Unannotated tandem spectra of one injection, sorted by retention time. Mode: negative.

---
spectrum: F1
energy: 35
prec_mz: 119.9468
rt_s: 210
peaks:
  51.019: 1400
  61.988: 10000
  82.921: 1206
  88.034: 1175
  117.054: 1235

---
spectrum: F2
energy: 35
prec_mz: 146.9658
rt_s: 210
peaks:
  61.988: 10000

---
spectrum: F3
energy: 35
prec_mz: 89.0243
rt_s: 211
peaks:
  55.088: 1569
  60.470: 1721
  61.590: 1877
  62.736: 1616
  68.803: 2026
  77.595: 1876
  80.641: 1709
  84.691: 1683
  89.024: 10000

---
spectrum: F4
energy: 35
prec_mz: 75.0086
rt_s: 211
peaks:
  55.370: 1007
  57.437: 997
  59.174: 987
  60.108: 1143
  75.008: 10000

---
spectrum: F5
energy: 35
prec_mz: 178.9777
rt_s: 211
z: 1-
peaks:
  90.998: 10000
  122.886: 1385
  134.987: 7051
  137.987: 1542
  151.064: 1260
  159.179: 1364
  165.197: 1396

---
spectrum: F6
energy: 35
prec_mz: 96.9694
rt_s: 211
peaks:
  78.959: 10000
  79.957: 8712
  90.859: 693

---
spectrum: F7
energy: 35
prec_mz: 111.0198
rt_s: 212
peaks:
  55.537: 7407
  72.868: 7637
  85.405: 7251
  91.798: 7607
  93.218: 7837
  103.941: 10000
  108.426: 8188

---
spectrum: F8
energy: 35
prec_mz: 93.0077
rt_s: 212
peaks:
  53.068: 10000
  55.011: 8940
  59.907: 9438
  62.306: 9463
  75.807: 8208

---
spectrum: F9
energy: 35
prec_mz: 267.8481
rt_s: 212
peaks:
  114.879: 555
  123.669: 624
  151.301: 580
  184.876: 839
  221.842: 10000
  237.428: 631

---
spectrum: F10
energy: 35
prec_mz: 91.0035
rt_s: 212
peaks:
  50.375: 8965
  56.732: 10000

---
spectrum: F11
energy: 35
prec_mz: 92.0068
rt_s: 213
peaks:
  59.399: 10000
  65.213: 8994
  79.357: 9595

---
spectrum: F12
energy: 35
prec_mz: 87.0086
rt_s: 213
peaks:
  60.617: 10000
  65.906: 8408
  77.031: 7769

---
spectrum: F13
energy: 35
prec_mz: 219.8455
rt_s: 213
peaks:
  51.021: 4338
  74.945: 3235
  80.059: 4417
  83.011: 3865
  129.867: 10000
  219.845: 6040

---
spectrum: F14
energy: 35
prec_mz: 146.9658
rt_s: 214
peaks:
  61.988: 10000

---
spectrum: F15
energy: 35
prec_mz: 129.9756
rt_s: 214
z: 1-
peaks:
  50.206: 168
  54.748: 181
  56.269: 154
  61.988: 10000
  93.774: 140

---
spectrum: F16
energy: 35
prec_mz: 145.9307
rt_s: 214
peaks:
  51.077: 3486
  55.069: 3552
  61.988: 10000
  62.954: 3374

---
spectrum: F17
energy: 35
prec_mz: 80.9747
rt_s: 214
peaks:
  55.966: 7852
  60.032: 8965
  65.942: 10000
  75.083: 9414

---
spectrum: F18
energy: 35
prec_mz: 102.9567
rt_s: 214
peaks:
  50.754: 10000
  53.640: 9312
  56.274: 8311
  78.293: 8296
  81.300: 7900
  88.394: 8032
  93.224: 8789
  94.714: 8472
  95.164: 9175
  97.000: 8374

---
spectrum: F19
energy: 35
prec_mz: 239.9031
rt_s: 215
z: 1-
peaks:
  64.391: 9033
  71.594: 9404
  73.673: 10000
  81.067: 8486
  112.527: 8501
  118.176: 8809
  121.241: 9253
  133.981: 8813
  137.236: 8882
  209.760: 9233

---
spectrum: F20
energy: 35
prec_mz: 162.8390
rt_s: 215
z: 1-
peaks:
  58.909: 3074
  118.992: 3738
  139.922: 3157
  162.838: 10000

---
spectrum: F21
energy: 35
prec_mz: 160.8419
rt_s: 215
peaks:
  51.080: 3540
  68.898: 3411
  71.940: 3147
  87.046: 3354
  115.098: 3796
  160.842: 10000

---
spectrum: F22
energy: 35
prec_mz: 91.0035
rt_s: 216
peaks:
  50.474: 9697
  55.178: 9888
  57.513: 8926
  59.560: 9629
  62.224: 10000
  64.492: 8604
  68.167: 9888
  68.954: 8179
  70.941: 8521
  80.096: 8867

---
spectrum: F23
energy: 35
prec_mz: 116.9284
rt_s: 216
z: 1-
peaks:
  73.029: 1300
  99.091: 298
  99.925: 10000
  116.928: 7617

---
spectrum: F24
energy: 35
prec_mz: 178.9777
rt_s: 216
peaks:
  63.035: 1449
  90.998: 10000
  128.069: 1444
  128.851: 1373
  134.988: 9033
  171.098: 1531

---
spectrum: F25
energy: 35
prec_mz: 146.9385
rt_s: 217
peaks:
  61.988: 10000

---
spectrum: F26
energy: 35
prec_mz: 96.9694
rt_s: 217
peaks:
  53.047: 575
  78.959: 10000
  79.957: 6697

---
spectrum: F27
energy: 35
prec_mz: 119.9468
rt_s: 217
peaks:
  56.243: 982
  61.988: 10000
  63.009: 959
  64.689: 995
  95.139: 882
  117.947: 912

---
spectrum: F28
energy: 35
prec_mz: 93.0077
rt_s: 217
peaks:
  52.037: 8491
  53.127: 8359
  55.364: 8965
  59.421: 9878
  60.263: 9399
  65.388: 10000
  69.385: 8467
  70.029: 8550
  83.889: 8774

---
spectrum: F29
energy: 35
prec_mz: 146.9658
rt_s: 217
peaks:
  61.988: 10000

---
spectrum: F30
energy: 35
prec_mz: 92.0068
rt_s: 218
peaks:
  52.842: 7334
  55.107: 7881
  60.342: 10000
  64.055: 8247
  74.570: 8262
  77.842: 9370

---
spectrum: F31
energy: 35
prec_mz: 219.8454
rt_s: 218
peaks:
  51.061: 4919
  67.002: 3857
  90.075: 4170
  129.867: 10000
  137.152: 4521
  139.089: 3855
  159.029: 3955
  175.951: 5005
  219.845: 5527

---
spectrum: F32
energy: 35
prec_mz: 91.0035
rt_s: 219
peaks:
  53.886: 9307
  54.094: 7808
  55.299: 8467
  59.122: 8306
  59.451: 9863
  62.569: 7544
  72.123: 8550
  74.724: 7637
  82.769: 10000
  85.127: 9438

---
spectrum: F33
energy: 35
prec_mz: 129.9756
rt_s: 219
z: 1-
peaks:
  57.523: 175
  60.398: 158
  61.988: 10000
  65.227: 161
  73.810: 164
  81.276: 148
  86.173: 189
  86.311: 157
  90.701: 153
  120.571: 182

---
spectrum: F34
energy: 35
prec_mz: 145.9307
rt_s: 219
peaks:
  50.208: 3052
  52.746: 3276
  52.860: 2996
  57.374: 2959
  61.934: 3032
  61.988: 10000
  65.465: 3547
  69.843: 3237
  78.210: 3196
  97.757: 3105

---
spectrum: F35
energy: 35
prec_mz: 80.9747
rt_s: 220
peaks:
  55.148: 9829
  61.788: 9966
  69.725: 8926
  72.416: 9590
  75.136: 10000

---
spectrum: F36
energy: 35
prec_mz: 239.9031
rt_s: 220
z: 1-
peaks:
  55.536: 7979
  78.858: 8237
  81.317: 8184
  86.869: 7334
  88.467: 7314
  102.505: 10000
  195.122: 9731
  231.000: 8496

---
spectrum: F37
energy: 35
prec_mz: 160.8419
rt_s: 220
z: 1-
peaks:
  61.988: 2781
  107.900: 2629
  119.059: 2986
  160.842: 10000

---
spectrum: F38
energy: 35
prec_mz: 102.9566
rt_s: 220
peaks:
  55.168: 8701
  56.152: 9971
  60.740: 7510
  61.445: 10000
  61.805: 7163
  62.106: 7915
  80.324: 7759
  91.438: 8745
  92.285: 8813
  101.396: 9507

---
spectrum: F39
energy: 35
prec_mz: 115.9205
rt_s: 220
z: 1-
peaks:
  60.419: 9341
  63.043: 8135
  64.954: 8154
  66.915: 7627
  90.564: 10000
  95.291: 8184
  97.673: 8750

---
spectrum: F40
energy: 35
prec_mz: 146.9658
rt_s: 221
peaks:
  61.988: 10000

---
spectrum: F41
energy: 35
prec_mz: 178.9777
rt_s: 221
peaks:
  89.095: 1289
  90.998: 10000
  100.917: 1455
  113.142: 1379
  134.988: 7979
  163.070: 1388

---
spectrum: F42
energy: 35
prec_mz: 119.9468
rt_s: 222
peaks:
  57.056: 857
  61.988: 10000
  75.933: 939
  81.983: 895

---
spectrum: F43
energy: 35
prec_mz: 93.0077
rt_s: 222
peaks:
  50.459: 10000
  51.206: 9238
  70.876: 9697
  71.749: 9253

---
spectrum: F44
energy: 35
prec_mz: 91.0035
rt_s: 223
peaks:
  55.568: 8359
  55.981: 7744
  60.817: 9858
  64.746: 7334
  65.064: 10000

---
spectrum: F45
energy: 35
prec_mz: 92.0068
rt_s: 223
peaks:
  50.979: 10000
  51.426: 9131
  55.136: 8667
  57.750: 9355
  60.690: 9097
  65.545: 8652
  72.958: 9917
  82.295: 9644

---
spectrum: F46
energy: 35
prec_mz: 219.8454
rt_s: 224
peaks:
  52.917: 4409
  56.043: 4827
  82.057: 4568
  129.867: 10000
  142.151: 4463
  152.884: 5732
  205.120: 5103
  219.845: 6143

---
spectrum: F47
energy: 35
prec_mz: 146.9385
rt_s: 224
peaks:
  61.988: 10000

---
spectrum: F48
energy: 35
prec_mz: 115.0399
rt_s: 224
peaks:
  59.340: 6250
  67.316: 5098
  97.931: 10000

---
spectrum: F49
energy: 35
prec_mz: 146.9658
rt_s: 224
peaks:
  61.988: 10000

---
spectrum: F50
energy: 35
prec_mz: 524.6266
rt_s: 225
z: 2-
peaks:
  78.959: 4827
  128.035: 2306
  158.925: 3389
  189.088: 5479
  300.120: 1941
  384.984: 2125
  402.995: 5879
  515.621: 1910
  524.626: 10000
  646.257: 2069

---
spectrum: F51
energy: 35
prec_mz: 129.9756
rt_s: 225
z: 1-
peaks:
  53.980: 151
  61.988: 10000
  74.021: 165
  91.001: 176
  97.063: 151
  118.072: 178

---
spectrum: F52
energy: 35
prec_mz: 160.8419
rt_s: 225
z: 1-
peaks:
  55.935: 3059
  60.776: 3013
  69.777: 3123
  93.528: 3240
  93.615: 3340
  101.346: 3079
  104.542: 3049
  106.747: 3186
  109.299: 3113
  160.841: 10000

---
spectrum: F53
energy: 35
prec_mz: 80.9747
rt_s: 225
peaks:
  55.321: 10000
  57.354: 8408

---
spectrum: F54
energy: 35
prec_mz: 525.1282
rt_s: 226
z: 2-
peaks:
  78.959: 9065
  128.035: 4227
  158.925: 6329
  189.088: 9844
  272.957: 3673
  300.120: 3703
  384.984: 3630
  402.995: 10000
  525.128: 8052
  646.258: 3197

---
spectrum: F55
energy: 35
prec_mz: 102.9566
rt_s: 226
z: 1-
peaks:
  74.516: 9409
  76.184: 10000
  78.541: 9624
  100.847: 8267

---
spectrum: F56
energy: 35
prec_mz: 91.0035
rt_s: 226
peaks:
  62.231: 10000
  65.309: 9307
  83.009: 8799
  86.031: 9780

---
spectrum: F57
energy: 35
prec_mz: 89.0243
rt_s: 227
peaks:
  57.024: 1489
  58.314: 1295
  64.006: 1302
  71.216: 1456
  81.322: 1233
  89.024: 10000

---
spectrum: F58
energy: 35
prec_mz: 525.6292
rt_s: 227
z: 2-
peaks:
  78.959: 9098
  111.020: 2799
  128.035: 3523
  158.925: 6086
  189.088: 10000
  272.957: 3528
  402.995: 9106
  403.997: 3079
  516.122: 3741
  525.628: 7678

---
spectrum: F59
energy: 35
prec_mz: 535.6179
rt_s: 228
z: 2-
peaks:
  78.959: 4216
  128.035: 1202
  211.069: 4983
  402.995: 3059
  424.976: 2234
  447.865: 1301
  488.293: 1175
  535.616: 10000
  641.716: 1102
  668.241: 1246

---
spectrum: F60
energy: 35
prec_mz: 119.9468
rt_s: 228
peaks:
  61.988: 10000
  68.022: 945
  107.974: 945
  112.051: 945

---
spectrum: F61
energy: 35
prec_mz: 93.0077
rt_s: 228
peaks:
  68.332: 9536
  83.991: 10000

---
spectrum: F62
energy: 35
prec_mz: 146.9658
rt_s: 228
peaks:
  61.988: 10000

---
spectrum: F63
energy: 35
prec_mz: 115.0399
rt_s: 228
peaks:
  50.925: 4705
  66.948: 4785
  89.008: 4268
  97.931: 10000

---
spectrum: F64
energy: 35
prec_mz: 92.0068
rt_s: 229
peaks:
  59.032: 10000
  65.773: 9302
  71.905: 9199
  85.626: 8804

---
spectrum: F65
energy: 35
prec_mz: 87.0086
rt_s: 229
peaks:
  51.400: 8354
  53.896: 8711
  68.900: 10000
  76.735: 9624

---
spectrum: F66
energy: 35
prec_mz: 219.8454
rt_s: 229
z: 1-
peaks:
  55.945: 4287
  69.022: 5713
  102.075: 4871
  129.867: 10000

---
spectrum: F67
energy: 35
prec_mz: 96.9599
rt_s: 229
peaks:
  69.079: 626
  78.959: 7974
  79.957: 6152
  96.960: 10000

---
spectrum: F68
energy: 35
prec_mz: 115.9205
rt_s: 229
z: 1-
peaks:
  50.974: 3984
  52.007: 3726
  63.046: 5039
  99.925: 10000
  115.920: 4385

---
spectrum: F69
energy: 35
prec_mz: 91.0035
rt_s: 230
peaks:
  52.992: 9946
  73.085: 10000

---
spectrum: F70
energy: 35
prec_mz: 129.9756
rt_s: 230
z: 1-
peaks:
  50.024: 151
  50.548: 152
  50.825: 161
  52.153: 176
  61.988: 10000
  68.313: 186
  69.276: 164
  83.641: 169
  101.622: 154
  127.027: 170

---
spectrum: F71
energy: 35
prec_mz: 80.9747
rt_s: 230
peaks:
  50.514: 8457
  53.379: 8330
  58.888: 8911
  62.351: 8159
  70.472: 8389
  75.594: 10000

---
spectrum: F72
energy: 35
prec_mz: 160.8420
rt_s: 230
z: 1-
peaks:
  107.859: 2468
  129.109: 3123
  153.966: 2898
  160.841: 10000

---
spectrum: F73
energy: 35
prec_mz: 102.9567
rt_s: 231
peaks:
  53.799: 9624
  66.948: 8389
  87.892: 10000

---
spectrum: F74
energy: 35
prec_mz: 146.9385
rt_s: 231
peaks:
  61.988: 10000
  71.050: 231

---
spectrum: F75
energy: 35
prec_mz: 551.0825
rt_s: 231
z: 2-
peaks:
  111.020: 10000
  114.474: 6553
  149.983: 7593
  149.990: 9106
  150.004: 7285
  413.909: 6528
  456.915: 8662
  529.589: 8530
  609.563: 6519
  1095.900: 8169

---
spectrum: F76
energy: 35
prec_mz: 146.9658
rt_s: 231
peaks:
  61.988: 10000
  71.050: 274

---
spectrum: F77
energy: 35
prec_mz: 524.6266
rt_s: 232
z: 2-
peaks:
  78.959: 5322
  128.035: 2415
  158.925: 3364
  189.088: 5161
  272.957: 1958
  300.120: 2062
  384.984: 2104
  402.995: 6807
  515.621: 1836
  524.626: 10000

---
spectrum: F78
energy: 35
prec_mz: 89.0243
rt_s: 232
peaks:
  58.272: 1538
  63.728: 1786
  71.522: 1611
  79.609: 1765
  80.475: 1871
  82.168: 1827
  89.024: 10000

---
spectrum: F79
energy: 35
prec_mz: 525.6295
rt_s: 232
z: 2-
peaks:
  78.959: 9557
  128.035: 4018
  158.925: 7014
  189.088: 10000
  272.957: 3971
  384.984: 3674
  402.994: 9427
  516.122: 3316
  525.628: 7553
  647.260: 2667

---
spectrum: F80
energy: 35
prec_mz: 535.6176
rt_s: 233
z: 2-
peaks:
  78.959: 1020
  135.031: 2837
  158.925: 402
  173.543: 565
  211.069: 948
  267.073: 10000
  268.076: 1113
  402.993: 694
  424.976: 606
  535.617: 2356

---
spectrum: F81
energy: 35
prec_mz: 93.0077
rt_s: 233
peaks:
  50.447: 9302
  52.209: 9214
  55.199: 9316
  68.334: 8359
  74.493: 10000
  85.353: 8887

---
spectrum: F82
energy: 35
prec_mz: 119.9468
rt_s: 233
peaks:
  54.049: 1041
  59.933: 1147
  61.988: 10000
  95.977: 1335
  109.924: 1350
  111.045: 1304

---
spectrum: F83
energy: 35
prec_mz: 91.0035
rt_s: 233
peaks:
  50.942: 9604
  54.659: 10000
  64.345: 9023
  74.869: 9585
  85.079: 7788

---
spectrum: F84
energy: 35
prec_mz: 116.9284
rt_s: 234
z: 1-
peaks:
  53.058: 319
  73.029: 1235
  99.926: 10000
  116.928: 8262

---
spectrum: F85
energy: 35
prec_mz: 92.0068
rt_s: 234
peaks:
  52.606: 9731
  66.645: 8872
  70.356: 10000
  84.267: 9468
  84.293: 9209

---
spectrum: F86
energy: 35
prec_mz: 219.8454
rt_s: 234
peaks:
  79.296: 5605
  81.288: 4976
  91.351: 5161
  127.896: 5410
  139.492: 5137
  147.213: 6416
  173.542: 10000
  195.299: 5723

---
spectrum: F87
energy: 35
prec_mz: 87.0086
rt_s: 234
peaks:
  57.763: 9375
  59.208: 10000
  70.705: 7930
  80.956: 7881

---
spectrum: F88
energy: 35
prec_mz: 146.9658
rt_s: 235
peaks:
  61.988: 10000
  71.050: 280

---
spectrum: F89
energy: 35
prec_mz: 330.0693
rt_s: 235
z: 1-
peaks:
  61.988: 10000
  135.031: 179
  150.042: 212
  267.073: 122

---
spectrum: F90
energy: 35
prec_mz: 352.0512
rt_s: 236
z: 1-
peaks:
  51.003: 323
  61.988: 2610
  135.031: 10000
  136.034: 463
  150.042: 757
  189.236: 337
  267.073: 7754
  268.076: 379
  344.902: 342
  352.052: 537

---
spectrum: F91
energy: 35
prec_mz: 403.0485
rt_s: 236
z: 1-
peaks:
  65.910: 284
  78.958: 344
  94.080: 302
  111.088: 276
  135.031: 5928
  203.104: 305
  267.073: 10000
  316.336: 298
  335.061: 1289
  344.311: 286

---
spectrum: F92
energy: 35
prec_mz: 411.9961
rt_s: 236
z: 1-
peaks:
  117.935: 2432
  135.031: 10000
  150.042: 2649
  190.966: 4844
  217.952: 2079
  223.964: 1764
  233.995: 3491
  234.956: 2803
  366.036: 2185
  366.999: 1761

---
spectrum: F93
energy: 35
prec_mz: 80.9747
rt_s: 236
peaks:
  61.122: 8672
  65.965: 8662
  72.299: 10000

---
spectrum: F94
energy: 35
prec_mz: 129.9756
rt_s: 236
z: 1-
peaks:
  59.981: 301
  61.988: 10000
  77.992: 296
  78.093: 285
  78.096: 308
  98.062: 290

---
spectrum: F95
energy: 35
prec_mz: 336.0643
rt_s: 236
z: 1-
peaks:
  135.031: 10000
  136.028: 1830
  136.034: 5576
  194.231: 500
  261.890: 1622
  267.073: 3257
  268.077: 8872

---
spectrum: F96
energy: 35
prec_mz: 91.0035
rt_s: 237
peaks:
  50.374: 6255
  52.784: 6450
  65.152: 10000
  66.413: 7686
  71.526: 6680
  71.848: 5981

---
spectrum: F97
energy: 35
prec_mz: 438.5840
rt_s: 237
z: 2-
peaks:
  78.959: 10000
  96.969: 2111
  111.020: 2440
  128.035: 5459
  158.925: 5034
  272.957: 1815
  289.104: 1818
  323.028: 2732
  402.995: 6245
  438.584: 4727

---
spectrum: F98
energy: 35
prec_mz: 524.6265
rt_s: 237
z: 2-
peaks:
  78.959: 4937
  128.035: 2297
  158.925: 3335
  189.088: 4944
  272.957: 1803
  300.120: 1951
  384.984: 1941
  402.995: 5938
  524.626: 10000
  646.258: 1921

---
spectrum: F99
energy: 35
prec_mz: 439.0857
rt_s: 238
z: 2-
peaks:
  78.959: 10000
  96.969: 2106
  111.020: 2242
  128.035: 5400
  158.925: 4775
  160.061: 1460
  272.957: 1586
  323.028: 2439
  402.995: 5518
  439.085: 2029

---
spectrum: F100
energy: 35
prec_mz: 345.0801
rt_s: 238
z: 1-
peaks:
  61.988: 10000
  322.689: 106
  322.722: 111

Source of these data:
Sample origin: Vibrio cholerae
Acquired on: Thermo Fusion Orbitrap
This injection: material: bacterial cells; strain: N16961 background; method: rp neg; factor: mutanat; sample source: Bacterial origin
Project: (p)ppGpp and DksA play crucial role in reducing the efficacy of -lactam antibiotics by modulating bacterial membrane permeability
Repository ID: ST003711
